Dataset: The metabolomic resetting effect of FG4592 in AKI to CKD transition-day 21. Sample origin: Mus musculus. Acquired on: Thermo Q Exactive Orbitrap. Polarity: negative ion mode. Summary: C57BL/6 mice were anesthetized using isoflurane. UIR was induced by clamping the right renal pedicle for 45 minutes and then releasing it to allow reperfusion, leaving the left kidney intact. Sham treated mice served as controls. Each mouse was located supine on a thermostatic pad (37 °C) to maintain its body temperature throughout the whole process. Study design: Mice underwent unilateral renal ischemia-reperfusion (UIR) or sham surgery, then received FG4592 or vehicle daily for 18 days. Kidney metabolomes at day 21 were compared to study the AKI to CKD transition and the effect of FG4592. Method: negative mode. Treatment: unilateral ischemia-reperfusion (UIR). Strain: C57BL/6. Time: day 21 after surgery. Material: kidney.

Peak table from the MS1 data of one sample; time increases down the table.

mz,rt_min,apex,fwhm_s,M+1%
167.931,12.07,3.4e4,20,-
381.265,12.07,6.4e4,6,-
431.193,12.07,5.3e4,20,-
307.192,12.07,5.2e4,12,-
627.269,12.07,4.9e4,2,-
345.087,12.07,3.7e4,3,-
148.905,12.07,3.7e4,24,-
316.936,12.07,3.4e4,2,-
102.955,12.08,5.2e4,25,-
150.038,12.08,3.7e4,26,-
314.939,12.08,3.6e4,3,-
120.895,12.09,7.9e4,53,-
408.203,12.09,6.2e4,3,-
215.032,12.09,5.4e4,27,-
151.889,12.09,5.3e4,22,-
109.028,12.09,4.5e4,17,-
163.014,12.09,3.8e4,6,-
169.015,12.09,3.7e4,9,-
299.081,12.09,3.4e4,4,-
122.031,12.09,3.4e4,25,-
138.959,12.09,3.4e4,8,-
194.082,12.09,3.3e4,23,-
391.213,12.10,4.4e5,4,33
336.985,12.10,1.2e5,5,-
671.314,12.10,9.0e4,3,-
258.153,12.10,8.2e4,8,-
335.153,12.10,6.7e4,3,-
599.255,12.10,4.1e4,3,-
154.025,12.10,3.4e4,4,-
289.112,12.11,1.4e5,3,-
132.065,12.11,3.8e4,25,-
257.082,12.12,1.5e5,3,-
279.161,12.12,5.5e4,3,-
288.986,12.12,1.5e5,4,-
351.219,12.12,9.1e4,6,-
372.961,12.12,7.3e4,13,-
816.578,12.12,3.5e4,4,-
782.499,12.12,3.3e4,5,-
148.043,12.14,6.2e5,28,-
122.023,12.14,4.6e5,117,-
